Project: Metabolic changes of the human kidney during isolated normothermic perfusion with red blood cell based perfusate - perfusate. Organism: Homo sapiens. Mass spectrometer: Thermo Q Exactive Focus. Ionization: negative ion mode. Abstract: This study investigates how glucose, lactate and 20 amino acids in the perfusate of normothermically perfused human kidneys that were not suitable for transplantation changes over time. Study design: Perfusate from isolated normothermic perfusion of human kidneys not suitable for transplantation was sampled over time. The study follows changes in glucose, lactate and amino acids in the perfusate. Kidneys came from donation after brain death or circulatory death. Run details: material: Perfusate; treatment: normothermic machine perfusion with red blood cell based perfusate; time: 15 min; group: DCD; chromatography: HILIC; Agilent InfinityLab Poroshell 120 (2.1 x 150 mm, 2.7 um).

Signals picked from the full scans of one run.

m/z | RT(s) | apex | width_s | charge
299.776 | 18 | 2.6e5 | 1 | -
289.087 | 18 | 2.3e5 | 1 | -
397.108 | 18 | 2.2e5 | 1 | 1
381.113 | 18 | 2.0e5 | 1 | -
227.071 | 18 | 1.8e5 | 1 | -
249.970 | 18 | 1.8e5 | 1 | -
314.785 | 18 | 1.8e5 | 1 | -
243.066 | 18 | 1.7e5 | 1 | -
165.935 | 18 | 1.7e5 | 1 | -
301.831 | 18 | 1.3e5 | 1 | -
149.061 | 18 | 1.3e5 | 1 | -
460.104 | 18 | 1.3e5 | 1 | -
163.040 | 18 | 1.2e5 | 1 | -
300.979 | 18 | 1.1e5 | 1 | -
394.756 | 18 | 1.0e5 | 1 | -
199.851 | 18 | 1.0e5 | 3 | -
196.913 | 18 | 9.2e4 | 1 | -
141.924 | 18 | 9.1e4 | 2 | -
449.000 | 18 | 8.9e4 | 2 | -
264.968 | 18 | 8.6e4 | 2 | -
503.939 | 18 | 8.3e4 | 1 | -
165.055 | 18 | 8.1e4 | 1 | -
163.076 | 18 | 7.4e4 | 1 | -
179.035 | 18 | 7.1e4 | 1 | -
164.071 | 18 | 6.8e4 | 1 | -
177.055 | 18 | 6.2e4 | 1 | -
209.933 | 18 | 6.1e4 | 2 | -
201.056 | 18 | 6.0e4 | 1 | -
228.067 | 18 | 6.0e4 | 1 | -
181.014 | 18 | 6.0e4 | 1 | -
125.929 | 18 | 5.7e4 | 1 | -
211.077 | 18 | 5.7e4 | 1 | -
250.892 | 18 | 5.6e4 | 1 | -
338.760 | 18 | 5.4e4 | 2 | -
126.056 | 18 | 5.2e4 | 2 | -
150.056 | 18 | 4.8e4 | 2 | -
127.897 | 18 | 4.7e4 | 3 | -
166.914 | 18 | 4.4e4 | 3 | -
179.071 | 18 | 4.3e4 | 1 | -
425.102 | 18 | 4.2e4 | 2 | -
165.041 | 18 | 4.0e4 | 2 | -
144.045 | 18 | 3.7e4 | 2 | -
269.212 | 18 | 3.7e4 | 2 | -
239.060 | 18 | 3.6e4 | 3 | -
171.066 | 18 | 3.1e4 | 5 | -
109.029 | 18 | 3.0e4 | 3 | -
159.939 | 19 | 2.4e5 | 8 | -
137.892 | 19 | 2.2e5 | 4 | -
236.817 | 19 | 2.0e5 | 1 | -
219.175 | 19 | 1.9e5 | 35 | 1
256.846 | 19 | 1.9e5 | 1 | -
316.890 | 19 | 1.8e5 | 7 | 1
183.934 | 19 | 1.6e5 | 8 | -
257.939 | 19 | 1.4e5 | 11 | -
189.140 | 19 | 1.3e5 | 72 | -
235.820 | 19 | 1.2e5 | 1 | -
292.837 | 19 | 1.1e5 | 3 | -
247.892 | 19 | 8.9e4 | 3 | -
202.906 | 19 | 8.6e4 | 2 | -
147.946 | 19 | 8.4e4 | 4 | -
231.943 | 19 | 8.3e4 | 3 | -
238.913 | 19 | 6.8e4 | 2 | -
235.120 | 19 | 6.8e4 | 71 | -
215.859 | 19 | 6.8e4 | 3 | -
99.926 | 19 | 6.2e4 | 2 | -
232.825 | 19 | 6.0e4 | 2 | -
138.890 | 19 | 5.7e4 | 3 | -
286.884 | 19 | 5.5e4 | 3 | -
264.944 | 19 | 5.3e4 | 5 | -
112.040 | 19 | 4.9e4 | 3 | -
183.898 | 19 | 4.6e4 | 2 | -
149.944 | 19 | 4.5e4 | 3 | -
237.817 | 19 | 4.0e4 | 2 | -
155.046 | 19 | 3.7e4 | 6 | -
129.019 | 19 | 3.7e4 | 68 | -
160.061 | 19 | 3.5e4 | 68 | -
315.893 | 19 | 3.5e4 | 8 | -
156.945 | 19 | 3.4e4 | 5 | -
116.035 | 19 | 3.3e4 | 3 | -
370.916 | 19 | 3.1e4 | 2 | -
199.912 | 19 | 3.0e4 | 2 | -
155.071 | 19 | 3.0e4 | 2 | -
81.046 | 19 | 1.6e5 | 12 | -
221.874 | 19 | 1.4e5 | 3 | -
223.872 | 19 | 8.8e4 | 3 | -
209.130 | 19 | 6.6e4 | 7 | -
162.940 | 19 | 5.9e4 | 3 | -
284.958 | 19 | 4.6e4 | 3 | -
279.960 | 19 | 3.9e4 | 3 | -
259.936 | 19 | 3.8e4 | 17 | -
145.051 | 19 | 3.5e4 | 15 | -
111.000 | 19 | 3.1e4 | 5 | -
221.104 | 19 | 2.1e5 | 71 | 1
210.088 | 19 | 1.7e5 | 70 | -
161.108 | 19 | 1.2e5 | 71 | -
156.005 | 19 | 9.3e4 | 78 | -
394.867 | 19 | 8.7e4 | 5 | -
434.052 | 19 | 8.7e4 | 3 | -
173.957 | 19 | 3.6e4 | 67 | -
163.008 | 19 | 3.6e4 | 43 | -
224.104 | 19 | 3.2e4 | 67 | -
142.996 | 19 | 3.1e4 | 67 | -
357.937 | 20 | 1.0e5 | 13 | -
96.986 | 20 | 9.1e4 | 56 | -
194.093 | 20 | 5.6e4 | 70 | -
192.078 | 20 | 4.6e4 | 68 | -
356.941 | 20 | 3.3e4 | 9 | -
279.883 | 20 | 3.0e4 | 4 | -
175.124 | 20 | 7.8e4 | 73 | -
196.853 | 20 | 5.6e4 | 53 | -
154.947 | 20 | 3.9e4 | 35 | -
339.927 | 20 | 3.8e4 | 9 | -
194.856 | 21 | 6.4e4 | 51 | -
76.970 | 21 | 7.5e4 | 59 | -
101.981 | 21 | 6.6e4 | 70 | -
180.078 | 22 | 6.0e4 | 70 | -
160.954 | 22 | 9.1e4 | 72 | -
143.916 | 22 | 4.3e4 | 53 | -
152.035 | 23 | 2.2e5 | 30 | -
371.055 | 23 | 5.0e4 | 55 | -
196.903 | 23 | 1.2e5 | 70 | -
156.921 | 24 | 5.9e4 | 30 | -
235.953 | 24 | 4.3e4 | 54 | -
112.001 | 24 | 3.5e4 | 17 | -
101.061 | 24 | 2.1e5 | 67 | -
151.043 | 25 | 4.3e4 | 47 | -
272.883 | 25 | 5.4e4 | 39 | -
87.045 | 26 | 2.4e5 | 40 | -
125.900 | 26 | 4.1e4 | 13 | -
192.911 | 28 | 1.3e5 | 70 | -
156.001 | 30 | 2.0e5 | 80 | -
178.963 | 33 | 3.5e4 | 65 | -
157.006 | 33 | 5.0e4 | 69 | -
125.900 | 38 | 3.5e4 | 8 | -
83.033 | 43 | 9.6e4 | 72 | -
194.940 | 47 | 3.3e4 | 59 | -
125.900 | 50 | 3.7e4 | 12 | -
134.973 | 52 | 9.4e4 | 70 | -
276.931 | 52 | 5.2e4 | 67 | -
98.967 | 53 | 4.7e4 | 68 | -
100.986 | 55 | 6.3e4 | 68 | -
214.047 | 59 | 4.3e4 | 68 | -
125.900 | 60 | 3.0e4 | 4 | -
433.141 | 61 | 4.0e4 | 4 | 1
253.083 | 61 | 3.1e4 | 4 | -
246.950 | 62 | 2.0e5 | 4 | -
134.080 | 63 | 3.5e4 | 68 | -
200.020 | 63 | 5.5e4 | 3 | -
259.028 | 64 | 1.8e5 | 3 | 1
321.210 | 65 | 3.0e4 | 4 | -
204.981 | 65 | 8.2e4 | 4 | -
279.163 | 66 | 1.7e5 | 4 | 1
337.205 | 66 | 6.0e4 | 4 | -
134.865 | 66 | 2.4e5 | 48 | -
309.174 | 67 | 2.3e5 | 4 | 1
203.002 | 67 | 4.0e4 | 6 | -
213.023 | 67 | 1.2e5 | 4 | -
188.986 | 67 | 1.8e5 | 3 | -
353.200 | 67 | 1.2e5 | 4 | 1
206.929 | 67 | 8.2e4 | 4 | -
201.023 | 67 | 7.4e4 | 4 | -
208.926 | 67 | 6.0e4 | 3 | -
397.226 | 68 | 4.8e4 | 4 | -
156.912 | 68 | 3.3e4 | 66 | -
271.985 | 69 | 5.5e4 | 4 | -
183.005 | 69 | 4.2e4 | 5 | -
182.009 | 69 | 7.0e4 | 4 | -
250.145 | 70 | 7.3e4 | 21 | -
172.991 | 70 | 7.2e4 | 4 | -
367.158 | 70 | 3.3e4 | 4 | -
172.025 | 71 | 6.1e4 | 3 | -
369.174 | 71 | 3.8e4 | 4 | -
190.859 | 71 | 3.1e4 | 60 | -
155.874 | 72 | 2.7e5 | 5 | -
157.872 | 72 | 1.7e5 | 5 | -
179.918 | 72 | 6.3e4 | 4 | -
178.880 | 72 | 5.6e4 | 3 | -
146.908 | 72 | 5.3e4 | 4 | -
159.869 | 72 | 3.7e4 | 5 | -
283.110 | 73 | 7.4e4 | 4 | -
140.986 | 73 | 6.0e4 | 70 | -
695.310 | 74 | 2.3e5 | 17 | 1
176.984 | 74 | 1.3e5 | 69 | -
238.078 | 75 | 2.2e5 | 5 | 2
239.084 | 75 | 3.9e4 | 3 | -
91.022 | 76 | 1.2e5 | 2 | -
233.155 | 76 | 1.9e5 | 20 | 1
388.155 | 76 | 4.0e4 | 4 | -
91.022 | 77 | 1.8e5 | 3 | -
367.212 | 77 | 8.4e4 | 5 | 1
373.099 | 77 | 3.3e4 | 5 | -
194.082 | 78 | 1.0e5 | 4 | -
359.083 | 78 | 3.3e4 | 4 | -
390.076 | 78 | 3.0e4 | 6 | -
246.008 | 78 | 3.1e4 | 4 | -
163.113 | 79 | 7.9e4 | 4 | -
452.072 | 79 | 4.1e4 | 4 | -
253.075 | 79 | 3.1e4 | 14 | -
193.123 | 79 | 7.4e4 | 6 | -
246.951 | 79 | 6.4e4 | 12 | -
152.939 | 79 | 3.7e4 | 67 | -
205.087 | 80 | 8.4e4 | 3 | -
285.207 | 80 | 2.2e5 | 4 | -
259.028 | 80 | 6.7e4 | 13 | -
143.008 | 80 | 5.9e4 | 10 | -
152.986 | 80 | 5.0e4 | 4 | -
197.118 | 80 | 3.1e4 | 8 | -
141.011 | 80 | 1.9e5 | 11 | -
213.124 | 82 | 9.9e4 | 6 | -
153.103 | 82 | 1.8e5 | 10 | -
225.561 | 82 | 3.0e4 | 3 | -
273.080 | 82 | 1.0e5 | 13 | -
240.132 | 82 | 3.5e4 | 3 | -
250.054 | 84 | 3.9e4 | 3 | -
396.218 | 84 | 3.8e4 | 9 | -
242.176 | 85 | 1.2e5 | 13 | -
227.059 | 85 | 1.1e5 | 6 | -
126.905 | 85 | 9.6e4 | 25 | -
96.986 | 85 | 8.1e4 | 16 | -
120.035 | 85 | 8.0e4 | 72 | -
119.061 | 85 | 7.9e4 | 73 | -
211.046 | 85 | 7.8e4 | 8 | -
116.010 | 85 | 6.9e4 | 70 | -
208.106 | 85 | 5.9e4 | 5 | -
445.139 | 85 | 3.1e4 | 14 | -
396.348 | 86 | 2.2e5 | 13 | 1
445.085 | 86 | 1.8e5 | 17 | 1
431.087 | 86 | 1.7e5 | 16 | 1
188.010 | 86 | 1.4e5 | 12 | -
389.290 | 86 | 9.1e4 | 6 | -
205.087 | 86 | 6.9e4 | 5 | -
359.083 | 86 | 6.4e4 | 4 | -
285.065 | 86 | 5.9e4 | 5 | -
232.000 | 86 | 5.9e4 | 12 | -
381.374 | 86 | 5.7e4 | 3 | -
450.093 | 86 | 5.2e4 | 3 | -
330.919 | 86 | 5.0e4 | 64 | -
203.002 | 86 | 4.2e4 | 10 | -
243.053 | 86 | 4.1e4 | 5 | -
452.072 | 86 | 4.0e4 | 5 | -
343.266 | 87 | 1.7e5 | 4 | -
299.080 | 87 | 1.7e5 | 5 | -
212.002 | 87 | 1.4e5 | 4 | -
207.139 | 87 | 1.2e5 | 13 | -
417.322 | 87 | 7.9e4 | 6 | -
389.094 | 87 | 5.2e4 | 3 | -
130.957 | 87 | 5.0e4 | 68 | -
521.315 | 87 | 4.7e4 | 2 | -
439.379 | 87 | 4.5e4 | 5 | -
433.066 | 87 | 4.4e4 | 3 | -
201.022 | 87 | 4.4e4 | 10 | -
198.954 | 87 | 4.1e4 | 64 | -
271.985 | 87 | 3.8e4 | 8 | -
287.205 | 87 | 3.7e4 | 2 | -
246.008 | 87 | 3.2e4 | 3 | -
125.061 | 87 | 9.4e4 | 9 | -
258.921 | 87 | 3.8e4 | 3 | -
208.926 | 87 | 3.6e4 | 12 | -
169.050 | 87 | 1.2e5 | 9 | -
399.221 | 87 | 9.1e4 | 4 | -
267.054 | 87 | 5.8e4 | 9 | -
367.358 | 87 | 5.0e4 | 4 | -
344.244 | 87 | 4.9e4 | 4 | -
191.108 | 87 | 4.9e4 | 26 | -
193.087 | 87 | 4.8e4 | 5 | -
339.326 | 87 | 4.4e4 | 3 | -
329.248 | 88 | 2.9e5 | 5 | 1
375.221 | 88 | 2.5e5 | 3 | -
188.986 | 88 | 1.3e5 | 15 | -
146.025 | 88 | 9.8e4 | 29 | -
189.003 | 88 | 9.4e4 | 12 | -
119.947 | 88 | 8.8e4 | 69 | -
137.072 | 88 | 8.2e4 | 71 | -
341.250 | 88 | 7.7e4 | 3 | -
226.066 | 88 | 7.3e4 | 6 | -
324.052 | 88 | 7.2e4 | 72 | -
180.075 | 88 | 6.6e4 | 3 | -
270.088 | 88 | 6.3e4 | 6 | -
381.173 | 88 | 6.2e4 | 3 | -
395.390 | 88 | 5.7e4 | 5 | -
141.067 | 88 | 5.4e4 | 6 | -
124.991 | 88 | 5.2e4 | 2 | -
287.044 | 88 | 4.5e4 | 2 | -
156.012 | 88 | 4.3e4 | 68 | -
140.009 | 88 | 3.6e4 | 23 | -
172.025 | 88 | 3.5e4 | 8 | -
286.202 | 88 | 2.3e5 | 4 | -
389.076 | 88 | 1.9e5 | 5 | -
387.097 | 88 | 1.4e5 | 6 | 1
433.012 | 88 | 1.4e5 | 3 | -
295.264 | 88 | 1.2e5 | 4 | -
563.504 | 88 | 1.1e5 | 3 | -
363.251 | 88 | 1.0e5 | 4 | -
339.254 | 88 | 1.0e5 | 4 | -
325.238 | 88 | 9.8e4 | 4 | -
449.312 | 88 | 9.6e4 | 2 | -
567.536 | 88 | 9.2e4 | 2 | -
559.473 | 88 | 8.2e4 | 2 | -
355.158 | 88 | 7.9e4 | 2 | -
349.205 | 88 | 6.8e4 | 2 | -
152.986 | 88 | 6.2e4 | 5 | -
391.073 | 88 | 6.2e4 | 4 | -
181.992 | 88 | 5.8e4 | 3 | -
210.077 | 88 | 5.8e4 | 11 | -
367.246 | 88 | 5.7e4 | 3 | -
150.009 | 88 | 5.5e4 | 6 | -
163.982 | 88 | 5.5e4 | 9 | -
523.331 | 88 | 5.3e4 | 2 | -
272.883 | 88 | 4.0e4 | 4 | -
568.333 | 88 | 3.8e4 | 2 | -
341.269 | 88 | 2.8e5 | 3 | -
298.046 | 88 | 2.3e5 | 7 | -
539.504 | 88 | 2.0e5 | 2 | 1
537.489 | 88 | 2.0e5 | 2 | 1
329.269 | 88 | 2.0e5 | 4 | 1
421.281 | 88 | 1.7e5 | 2 | -
91.022 | 88 | 1.7e5 | 11 | -
169.087 | 88 | 1.5e5 | 6 | -
169.834 | 88 | 1.5e5 | 68 | -
372.066 | 88 | 1.5e5 | 6 | -
359.047 | 88 | 1.4e5 | 4 | -
145.077 | 88 | 1.4e5 | 72 | -
535.472 | 88 | 1.4e5 | 2 | -
380.032 | 88 | 1.4e5 | 3 | -
226.061 | 88 | 1.3e5 | 7 | -
216.880 | 88 | 1.3e5 | 3 | -
565.520 | 88 | 1.2e5 | 2 | -
167.837 | 88 | 1.2e5 | 69 | -
397.368 | 88 | 9.9e4 | 3 | -
561.489 | 88 | 9.7e4 | 2 | -
361.235 | 88 | 9.4e4 | 3 | -
242.038 | 88 | 9.0e4 | 6 | -
411.384 | 88 | 8.2e4 | 3 | -
204.981 | 88 | 8.1e4 | 17 | -
171.831 | 88 | 8.0e4 | 17 | -
521.083 | 88 | 8.0e4 | 6 | -
243.036 | 88 | 7.7e4 | 8 | -
358.992 | 88 | 7.4e4 | 3 | -
144.045 | 88 | 6.5e4 | 6 | -
128.950 | 88 | 5.9e4 | 3 | -
377.021 | 88 | 5.4e4 | 3 | -
570.350 | 88 | 4.7e4 | 2 | -
215.138 | 88 | 4.4e4 | 71 | -
301.023 | 89 | 2.9e5 | 3 | -
337.236 | 89 | 2.8e5 | 3 | -
375.024 | 89 | 1.9e5 | 4 | -
241.144 | 89 | 1.8e5 | 3 | -
245.895 | 89 | 1.7e5 | 1 | -
357.013 | 89 | 1.2e5 | 5 | -
365.267 | 89 | 1.2e5 | 5 | -
536.627 | 89 | 1.2e5 | 2 | -
377.003 | 89 | 1.2e5 | 3 | -
358.241 | 89 | 1.1e5 | 2 | -
507.030 | 89 | 9.6e4 | 3 | -
275.202 | 89 | 9.1e4 | 2 | -
449.043 | 89 | 9.0e4 | 4 | -
431.032 | 89 | 8.6e4 | 4 | -
542.319 | 89 | 7.9e4 | 2 | -
319.152 | 89 | 7.8e4 | 20 | -
495.299 | 89 | 7.0e4 | 2 | -
181.036 | 89 | 6.9e4 | 7 | -
434.991 | 89 | 6.3e4 | 2 | -
118.005 | 89 | 5.7e4 | 41 | -
285.028 | 89 | 5.5e4 | 5 | -
182.009 | 89 | 5.0e4 | 9 | -
420.419 | 89 | 2.0e5 | 1 | -
226.181 | 89 | 1.8e5 | 4 | -
309.172 | 89 | 1.7e5 | 5 | -
138.020 | 89 | 1.6e5 | 9 | -
538.643 | 89 | 1.6e5 | 2 | -
226.007 | 89 | 1.6e5 | 4 | -
509.605 | 89 | 1.5e5 | 2 | -
249.186 | 89 | 1.4e5 | 3 | -
251.202 | 89 | 1.3e5 | 2 | -
349.352 | 89 | 1.3e5 | 2 | -
131.061 | 89 | 1.0e5 | 2 | -
312.379 | 89 | 9.0e4 | 2 | -
335.367 | 89 | 8.8e4 | 1 | -
541.457 | 89 | 8.8e4 | 2 | -
211.134 | 89 | 8.4e4 | 8 | -
178.880 | 89 | 7.9e4 | 8 | -
270.399 | 89 | 6.8e4 | 2 | -
364.056 | 89 | 6.1e4 | 16 | -
397.332 | 89 | 5.3e4 | 6 | -
74.033 | 89 | 5.2e4 | 79 | -
508.743 | 89 | 2.3e5 | 1 | -
238.343 | 89 | 2.1e5 | 2 | -
313.238 | 89 | 1.9e5 | 3 | -
248.080 | 89 | 1.9e5 | 2 | -
356.171 | 89 | 1.8e5 | 2 | -
145.050 | 89 | 1.7e5 | 2 | -
302.985 | 89 | 1.5e5 | 2 | -
425.364 | 89 | 1.4e5 | 2 | -
222.315 | 89 | 1.4e5 | 2 | -
287.082 | 89 | 1.4e5 | 7 | -
167.108 | 89 | 1.3e5 | 2 | -
299.370 | 89 | 1.2e5 | 2 | -
575.467 | 89 | 1.2e5 | 2 | -
143.071 | 89 | 1.1e5 | 4 | -
447.133 | 89 | 1.1e5 | 2 | -
